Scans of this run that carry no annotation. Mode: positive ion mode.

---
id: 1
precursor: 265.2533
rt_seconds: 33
mass: [205.1981,207.2158,208.2163,247.0554,247.2427,248.2500,263.2377,265.2567]
relInt: [14,7,6,4,50,7,16,100]

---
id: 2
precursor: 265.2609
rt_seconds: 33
mass: [123.1141,167.1430,177.1660,195.1758,204.1834,205.2022,209.1875,224.2058,226.8673,247.2426,248.2463,249.9369,250.0281,263.2409]
relInt: [15,21,16,15,15,20,17,14,9,100,27,10,11,12]

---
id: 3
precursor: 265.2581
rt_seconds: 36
mass: [127.1097,189.1623,191.1791,192.1835,199.0266,205.1879,210.1956,223.0517,245.2330,247.2436,248.2464,249.0729,249.2487,250.1413,251.0734,263.2372,265.2559]
relInt: [4,3,4,3,3,4,3,4,4,28,7,3,4,3,3,4,100]

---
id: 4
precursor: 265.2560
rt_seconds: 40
mass: [191.1691,247.1336,247.2430,248.2497,265.2563]
relInt: [13,5,37,12,100]

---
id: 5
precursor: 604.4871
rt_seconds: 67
mass: [190.1046,238.9599,319.2063,321.2125,322.2121,322.6984,323.2238,325.2259,337.1561,337.2072,339.2216,340.2271,355.1919,357.2355,358.0729,358.2481,449.0963,535.1301]
relInt: [7,11,9,100,18,6,8,10,8,6,58,26,9,18,8,8,7,7]

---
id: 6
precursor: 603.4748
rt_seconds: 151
mass: [197.0505,249.1232,305.2333,318.9470,321.2130,322.2177,324.2259,325.2080,332.2365,338.4100,339.2221,339.9962,340.2273,341.6670,341.7038,357.2298]
relInt: [16,7,9,8,100,19,11,10,7,6,55,6,9,5,6,12]

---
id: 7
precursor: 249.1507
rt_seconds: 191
mass: [137.9918,206.2036,207.1300,209.0864,209.9910,218.0656,225.0793,225.1211,226.1369,227.0981,228.1634,232.1374,233.1629,247.1361,247.2087,247.2467,249.1492]
relInt: [5,11,9,13,10,13,11,8,11,10,8,13,11,16,9,25,100]

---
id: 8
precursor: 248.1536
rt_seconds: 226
mass: [135.1213,151.0490,195.1049,209.0840,218.1243,221.1398,228.1875,230.1507,231.1475,233.1514,239.1514,246.1341]
relInt: [53,52,71,44,56,67,58,64,90,97,100,81]

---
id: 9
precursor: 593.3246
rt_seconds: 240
mass: [226.0562,261.1508,277.1483,281.1427,291.1453,293.1375,318.0808,347.1523,361.2100,375.2181,377.1856,401.2411,403.0999,437.2843,461.2598,474.5309,517.3044,527.8257]
relInt: [97,90,77,76,79,77,68,85,95,77,74,71,68,68,74,68,100,90]

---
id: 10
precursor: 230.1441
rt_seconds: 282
mass: [126.0401,158.1088,195.0981,204.1166,211.1773,212.1757,221.1280,222.1407,230.1427]
relInt: [47,43,64,53,48,49,55,67,100]

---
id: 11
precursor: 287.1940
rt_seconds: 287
mass: [169.7970,191.0877,213.1677,226.2612,235.1504,239.0584,244.2684,259.2226,261.2252,267.2579,268.2683,269.2749,270.2752,272.0723,283.1440,283.6931,285.0684,285.2766]
relInt: [33,77,50,55,38,35,41,36,46,62,100,69,65,44,54,42,37,45]

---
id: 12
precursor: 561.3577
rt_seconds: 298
mass: [107.0872,261.1504,279.1253,302.1841,319.1927,329.2162,334.9830,343.2303,352.1733,359.2182,371.2285,386.2517,403.2501,429.2726,451.2741,453.2876,518.4044,555.3748]
relInt: [34,38,27,27,30,100,28,39,39,28,42,28,35,37,30,27,31,35]

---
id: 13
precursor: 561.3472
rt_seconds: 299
mass: [183.1057,247.0836,281.2028,285.0684,305.1743,317.1840,319.1602,327.1874,329.2125,330.2187,331.2330,353.2006,407.3079,431.2865,445.2627,485.2823,529.4995,561.3490]
relInt: [10,9,9,9,8,9,12,9,24,13,10,10,8,9,9,8,11,100]

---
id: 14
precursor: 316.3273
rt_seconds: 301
mass: [106.0871,160.9855,173.1334,179.0375,184.2352,192.9841,256.2720,267.1473,273.1890,274.0806,290.2229,296.3131,298.3121,299.1652,313.2536,313.3381,313.9404,316.3260]
relInt: [9,10,9,9,10,9,7,10,8,10,7,7,9,7,9,7,7,100]

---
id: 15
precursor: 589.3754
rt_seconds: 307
mass: [139.0054,151.0123,205.1253,205.1595,261.1459,277.1350,287.1644,319.1957,327.2378,329.1823,343.2019,363.1873,461.2642,519.3331,553.3657,572.3681,586.4332,589.3831]
relInt: [57,59,52,53,100,49,53,57,49,66,49,61,56,53,67,51,62,70]

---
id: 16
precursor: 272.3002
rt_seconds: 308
mass: [155.0550,213.1183,217.2000,221.0837,227.1371,243.1010,252.1462,253.1705,255.2986,263.2378,270.2702,272.2973]
relInt: [10,11,5,8,11,7,10,11,11,5,9,100]

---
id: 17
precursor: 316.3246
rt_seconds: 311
mass: [77.0538,106.0892,136.9936,235.0772,241.1017,283.1273,296.2857,297.2985,299.3131,316.3246]
relInt: [9,9,9,7,10,8,8,11,10,100]

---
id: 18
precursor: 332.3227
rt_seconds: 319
mass: [192.1009,205.0143,215.0858,217.1238,221.0275,230.0119,231.1748,240.2747,255.1333,270.2807,284.2979,285.3069,287.0195,309.9146,314.3088,315.3111,323.2311,330.3015]
relInt: [9,7,8,8,6,9,7,10,8,10,100,6,7,6,12,9,7,7]

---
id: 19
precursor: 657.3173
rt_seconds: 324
mass: [205.0912,235.0985,239.0615,249.1138,275.1316,277.0986,307.1093,333.0963,367.1696,371.2027,373.2634,380.2513,473.2233,638.1652,654.3674,655.2004,655.3715,657.3198]
relInt: [7,6,6,6,18,6,6,6,10,6,7,8,7,7,10,8,7,100]

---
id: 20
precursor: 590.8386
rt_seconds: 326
mass: [112.9873,175.0808,193.0559,219.1007,243.1378,269.1537,275.1703,306.2106,361.2038,367.1822,375.2158,401.2433,452.0223,462.2716,495.2863,517.2457,534.6703,588.3786]
relInt: [33,33,32,32,32,32,58,45,60,53,46,37,39,50,32,40,39,100]

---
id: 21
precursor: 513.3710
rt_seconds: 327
mass: [157.0178,221.1162,224.9690,234.1571,254.0765,262.1514,289.1791,331.2294,347.2375,366.2300,382.2903,411.2997,423.2161,455.2971,475.2374,510.3267,511.3592,511.3951]
relInt: [84,85,82,49,55,49,64,55,93,51,55,48,45,72,54,100,51,61]

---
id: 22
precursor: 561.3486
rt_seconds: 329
mass: [123.0391,171.0798,256.8646,261.1552,273.1676,294.2556,325.2152,329.2141,330.2123,343.2348,345.2017,371.2213,372.2189,387.2663,403.2317,429.2572,469.2940,561.3459]
relInt: [12,11,8,9,9,8,7,100,20,11,8,12,11,7,8,10,14,18]

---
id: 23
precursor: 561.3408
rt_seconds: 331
mass: [249.1515,254.8919,259.1277,265.1388,273.1199,275.1668,286.1844,315.1998,329.2137,330.2145,343.2285,371.2302,372.2381,405.3433,429.2646,430.2689,439.2706,445.2605]
relInt: [8,8,9,9,8,15,9,9,100,18,37,13,8,8,29,11,11,10]

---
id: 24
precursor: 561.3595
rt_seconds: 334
mass: [143.1039,219.0945,264.0937,275.1699,281.1435,297.1779,319.1919,320.1986,329.2125,330.2123,371.2264,385.2321,386.2400,411.2554,429.2680,443.2789,444.2962,456.2950]
relInt: [13,13,13,15,14,13,19,13,100,31,48,15,17,18,16,19,13,14]

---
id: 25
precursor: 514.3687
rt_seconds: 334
mass: [181.1087,243.0824,251.1559,255.1460,289.1734,339.2221,361.2379,363.2063,373.2634,383.2592,387.1787,442.3483,455.3225,471.1141,493.3979,496.3658,512.3591,514.3700]
relInt: [43,36,75,47,42,34,33,33,34,36,41,36,55,36,41,36,36,100]

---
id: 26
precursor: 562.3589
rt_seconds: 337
mass: [193.0835,243.1661,259.1350,260.1778,265.1400,274.1985,319.1950,325.1758,329.2115,330.2126,343.2323,371.2265,387.2531,430.2699,445.2677,559.1357,560.7541,562.3530]
relInt: [16,19,22,16,20,15,22,17,100,45,49,44,24,17,22,14,16,78]

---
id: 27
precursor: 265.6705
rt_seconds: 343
mass: [121.1017,127.0806,135.1167,146.9990,158.9754,189.1683,192.1533,199.1389,201.1689,203.1503,203.1834,207.2159,209.1560,229.1947,230.2109,247.2076,248.2084,263.1249]
relInt: [21,15,16,15,16,17,15,17,26,21,21,16,16,100,18,66,18,24]

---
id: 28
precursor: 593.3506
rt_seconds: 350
mass: [259.1334,261.1487,275.1661,276.1702,277.1417,301.1851,303.1582,319.1549,329.1717,335.1917,351.1849,361.2070,362.2070,375.1968,427.1986,429.2237,461.2638,517.2819]
relInt: [44,100,54,38,40,36,35,48,32,45,39,38,32,42,36,42,51,33]

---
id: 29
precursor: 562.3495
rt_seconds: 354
mass: [165.0859,195.0286,217.0915,243.1746,244.2685,269.1505,275.1618,279.1220,287.2116,315.1963,323.2561,329.2114,330.2169,337.2147,343.2258,363.2291,371.2133,429.2665]
relInt: [12,10,12,11,11,11,12,12,13,10,11,100,35,10,33,12,15,23]

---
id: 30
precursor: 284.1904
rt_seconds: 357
mass: [97.0663,161.0890,213.0458,224.8795,225.0495,229.0446,229.1379,233.1173,235.1046,236.0938,244.2685,247.1368,247.2439,265.2534,268.2557,282.1709,282.2959,284.1942]
relInt: [35,44,54,41,57,38,39,43,47,36,37,34,82,79,43,45,47,100]

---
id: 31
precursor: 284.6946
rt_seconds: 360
mass: [153.0257,177.0576,191.0740,195.0731,203.0284,207.2131,209.1962,220.1442,226.2566,229.0235,231.8678,243.0762,248.2479,249.0761,253.1041,265.2554,268.2662,269.1798]
relInt: [58,49,60,65,54,72,67,56,53,50,50,67,49,47,62,100,69,49]

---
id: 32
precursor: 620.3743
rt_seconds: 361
mass: [107.0481,112.9915,139.0077,160.1110,236.1305,306.2281,343.2322,349.1787,393.2136,413.2302,433.2260,522.3001,527.2504,527.3095,616.4260,617.4153,618.4623,620.3755]
relInt: [10,9,9,9,10,9,9,10,10,11,12,9,17,9,10,17,11,100]

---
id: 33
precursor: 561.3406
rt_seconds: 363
mass: [229.1498,259.1682,287.2072,298.1902,327.2018,329.2123,330.2171,339.1987,343.2284,344.2285,371.1835,371.2249,372.2301,387.2531,405.2792,429.2618,430.2699,561.3461]
relInt: [10,7,14,13,7,100,17,8,18,11,8,33,8,16,8,15,11,28]

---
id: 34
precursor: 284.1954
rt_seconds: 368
mass: [140.9917,142.8494,144.0381,205.0086,207.0413,207.0642,220.8678,232.1405,235.1000,243.1227,243.1591,244.2685,247.2369,248.2387,249.1421,265.0740,274.1564,277.1682]
relInt: [45,44,56,49,45,55,51,53,100,53,51,51,59,47,49,48,55,46]

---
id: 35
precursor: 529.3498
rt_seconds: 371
mass: [229.1590,229.1921,274.2058,329.2162,356.2950,361.2389,387.2542,389.2695,397.2772,398.2807,411.2913,439.2928,441.2921,453.2809,453.3158,511.3462,512.3451,529.3543]
relInt: [16,12,14,24,12,18,32,13,68,15,24,27,16,19,13,28,16,100]

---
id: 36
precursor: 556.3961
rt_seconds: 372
mass: [149.0972,195.0398,221.1428,225.0525,230.0813,243.1692,257.2249,268.1333,283.1407,329.1801,329.2131,377.1916,415.1732,415.3475,513.3681,545.3354,552.3576,556.3956]
relInt: [13,14,16,14,15,14,15,13,13,13,100,14,13,18,14,13,17,35]

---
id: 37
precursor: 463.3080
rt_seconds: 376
mass: [139.0077,194.1158,215.0858,226.0413,233.1234,234.9705,235.9777,260.1104,303.1831,311.9946,337.1635,338.1650,350.1569,371.2985,377.2011,395.1407,461.2241,463.3098]
relInt: [8,7,9,6,6,7,8,6,7,8,6,8,6,6,8,6,7,100]

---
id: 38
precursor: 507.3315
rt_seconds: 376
mass: [111.0793,185.1326,207.1822,209.1502,212.0280,213.0603,223.1290,245.1366,263.1700,275.1651,282.1809,339.2192,405.8240,431.2948,455.3438,471.3403,473.3618,507.3348]
relInt: [12,12,12,10,10,12,13,10,11,10,12,11,11,12,16,10,15,100]

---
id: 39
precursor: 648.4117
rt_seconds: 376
mass: [263.1281,279.0057,301.1880,303.1693,319.1886,329.2053,389.2244,417.2590,435.8049,476.1354,486.2315,536.2029,546.5695,550.3426,615.4190,645.2797,645.4212,648.4083]
relInt: [7,11,8,8,8,11,12,8,14,8,12,11,8,8,9,12,8,100]

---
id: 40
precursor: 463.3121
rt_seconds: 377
mass: [108.9955,181.0980,199.0603,199.0968,204.1863,259.2098,263.1668,267.2254,275.1255,276.1327,313.1691,321.2102,348.1945,402.1101,413.3442,421.1359,428.3011,463.3080]
relInt: [11,9,8,8,10,11,9,10,8,10,9,8,8,9,8,9,8,100]

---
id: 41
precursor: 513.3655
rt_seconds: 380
mass: [145.1000,209.0697,219.1154,233.1538,251.8178,277.1748,279.1552,331.2222,339.0507,341.2371,345.2131,397.2826,415.2827,421.2951,455.3081,482.3315,511.3529,513.3647]
relInt: [7,7,5,7,8,6,6,5,6,6,5,9,6,6,6,6,16,100]

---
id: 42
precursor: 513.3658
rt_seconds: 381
mass: [249.1470,289.1819,295.1604,299.1686,305.2264,315.1222,329.7397,339.2082,356.1148,395.2989,413.3030,414.2740,427.3055,439.2998,507.3415,511.3357,511.3654,513.3604]
relInt: [7,17,7,9,7,9,8,9,8,7,7,7,9,7,10,13,7,100]

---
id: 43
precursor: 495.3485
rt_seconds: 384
mass: [98.9745,187.1135,187.1529,239.1507,256.9443,268.0714,287.1711,329.2234,341.2407,357.2267,371.2778,407.1754,440.3343,452.3607,479.3553,487.2144,493.3297,495.3501]
relInt: [21,18,25,20,22,19,18,23,23,18,19,19,19,19,39,18,28,100]

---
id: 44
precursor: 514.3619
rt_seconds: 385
mass: [163.0489,195.0648,221.1073,249.1515,289.1844,295.1604,305.1778,339.2155,369.2509,371.2487,373.2058,379.2474,397.2736,398.2903,426.3152,495.3571,497.3468,514.3572]
relInt: [30,26,34,24,24,24,28,26,24,24,28,24,26,27,27,40,31,100]

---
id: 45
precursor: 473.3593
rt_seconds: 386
mass: [139.0757,155.1108,221.0778,226.2559,244.2623,255.2032,265.1647,271.2430,285.2229,327.2304,369.2929,398.3339,453.3381,455.3670,470.4251,471.3507,471.4273,473.3597]
relInt: [15,15,16,36,40,19,18,14,15,14,17,15,14,15,100,94,52,15]

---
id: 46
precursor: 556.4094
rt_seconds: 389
mass: [184.1326,195.0342,197.0505,207.1644,259.1457,319.1673,329.2117,341.2150,356.0923,357.2831,393.1900,417.2124,429.2647,429.2745,510.3117,521.3712,553.3550,553.4125]
relInt: [35,39,35,41,40,43,100,38,48,37,37,40,52,80,44,40,37,35]

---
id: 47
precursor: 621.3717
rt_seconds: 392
mass: [123.0126,194.1186,197.0561,209.0825,252.0325,275.1255,303.2004,309.1427,336.1927,339.1789,349.1266,365.2524,388.2479,427.2036,439.2998,527.2514,549.2792,621.3643]
relInt: [59,49,46,47,53,49,55,48,55,46,54,47,52,81,63,77,55,100]

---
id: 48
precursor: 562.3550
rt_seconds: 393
mass: [209.1117,243.1768,244.1814,297.1853,303.1918,328.2083,329.2139,330.2127,331.2205,343.2281,344.2279,371.2200,387.2529,388.2579,397.2906,403.2516,429.2733,471.2782]
relInt: [7,9,10,7,6,9,100,21,8,41,8,15,8,11,6,7,11,7]

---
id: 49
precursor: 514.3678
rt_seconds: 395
mass: [96.0890,168.0082,168.9893,197.0812,209.1272,221.1146,245.1272,249.1595,290.1890,318.2370,337.2147,357.1666,387.2531,397.2811,455.3141,511.3420,512.3385,514.3643]
relInt: [28,25,36,21,27,23,27,46,21,24,23,26,24,27,46,23,41,100]

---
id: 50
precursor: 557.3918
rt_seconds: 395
mass: [189.0229,194.1657,243.1729,257.1516,259.1333,265.1432,281.1027,327.1464,329.2130,343.2267,357.2493,371.2211,387.2550,429.2618,487.3079,521.3424,554.4424,557.3933]
relInt: [13,18,15,11,14,15,18,17,100,16,17,44,19,19,17,14,11,26]

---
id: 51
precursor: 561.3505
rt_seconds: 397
mass: [243.1695,244.1721,259.1305,300.2085,303.1947,329.2127,330.2179,343.2314,344.2366,369.2421,371.2245,387.2575,404.2628,429.2679,561.3452]
relInt: [5,4,5,5,6,100,22,24,6,4,22,8,5,10,11]

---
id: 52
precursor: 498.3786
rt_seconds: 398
mass: [207.1014,233.7586,259.1682,261.1459,283.1741,287.9874,297.2212,341.2491,343.2167,397.2985,407.2980,413.3151,421.3278,424.4732,479.3525,489.5705,495.3596,496.3712]
relInt: [76,71,78,78,80,92,88,86,100,80,73,73,96,86,73,78,80,80]

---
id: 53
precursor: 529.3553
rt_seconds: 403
mass: [221.1188,247.1344,259.1297,329.2118,385.2516,387.2585,388.2589,397.2794,398.2837,411.2888,412.2918,431.2865,439.2893,440.2823,483.3575,511.3496,512.3500,529.3580]
relInt: [9,9,8,21,8,31,11,100,34,14,11,8,22,9,8,10,8,56]

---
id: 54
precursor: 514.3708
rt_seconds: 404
mass: [188.1243,191.0960,203.1503,205.1083,207.0985,248.1698,284.2999,288.2407,289.1726,303.2004,344.2382,372.2842,378.2990,397.2808,495.3537,511.3422,511.7281,512.3578]
relInt: [36,33,45,40,33,35,36,44,49,42,40,38,39,48,40,49,56,100]

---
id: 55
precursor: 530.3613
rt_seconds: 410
mass: [219.0978,228.1514,297.2161,301.1832,319.1875,328.2046,329.2178,331.2239,371.1031,387.2511,397.2778,398.2807,439.2859,442.3204,455.3122,483.3560,511.3427,530.3559]
relInt: [48,28,68,27,42,29,57,40,29,65,100,38,59,27,37,27,34,39]

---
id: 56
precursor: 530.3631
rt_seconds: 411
mass: [221.1194,289.1819,301.1823,329.2102,330.2112,339.2327,371.2605,387.2556,388.2600,397.2756,398.2781,411.2999,439.2837,455.3155,456.3248,511.3508,512.3524,530.3597]
relInt: [23,32,23,72,18,17,30,49,18,100,22,19,21,18,23,16,18,23]

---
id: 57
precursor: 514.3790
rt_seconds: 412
mass: [221.1192,231.1264,245.1521,280.1731,289.1802,303.1693,344.2419,371.2564,397.2744,407.2919,416.2885,429.3638,439.3248,456.3120,481.3273,511.3484,512.3428,512.8265]
relInt: [53,44,43,43,37,37,52,38,36,43,38,53,44,58,40,100,51,57]

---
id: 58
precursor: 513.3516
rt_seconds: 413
mass: [221.1162,249.1452,250.1509,287.1678,297.2314,303.1935,313.2536,327.1946,339.2330,341.2518,347.2264,367.2227,379.9450,397.2985,417.2387,454.8474,455.3222,511.3460]
relInt: [60,33,33,41,40,55,40,35,41,32,42,35,35,33,36,39,35,100]

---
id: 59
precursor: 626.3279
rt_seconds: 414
mass: [195.0731,202.1932,235.0864,258.1029,275.1387,281.2028,359.1767,365.1992,429.2731,451.8194,455.2971,460.2805,469.2984,509.2519,529.2433,578.0162,606.4910,626.3206]
relInt: [27,27,27,25,40,24,30,24,25,37,28,25,25,30,30,33,29,100]

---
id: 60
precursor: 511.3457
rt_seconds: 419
mass: [140.0839,209.1502,229.1891,249.1435,259.1809,311.1204,339.2366,347.2264,373.2097,381.2831,397.2882,407.2919,411.3041,455.3226,498.2699,508.3524,509.3228,511.3428]
relInt: [19,19,22,19,20,24,34,28,18,19,25,20,26,31,19,29,61,100]

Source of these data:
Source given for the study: Homo sapiens
Instrument: maXis
Title: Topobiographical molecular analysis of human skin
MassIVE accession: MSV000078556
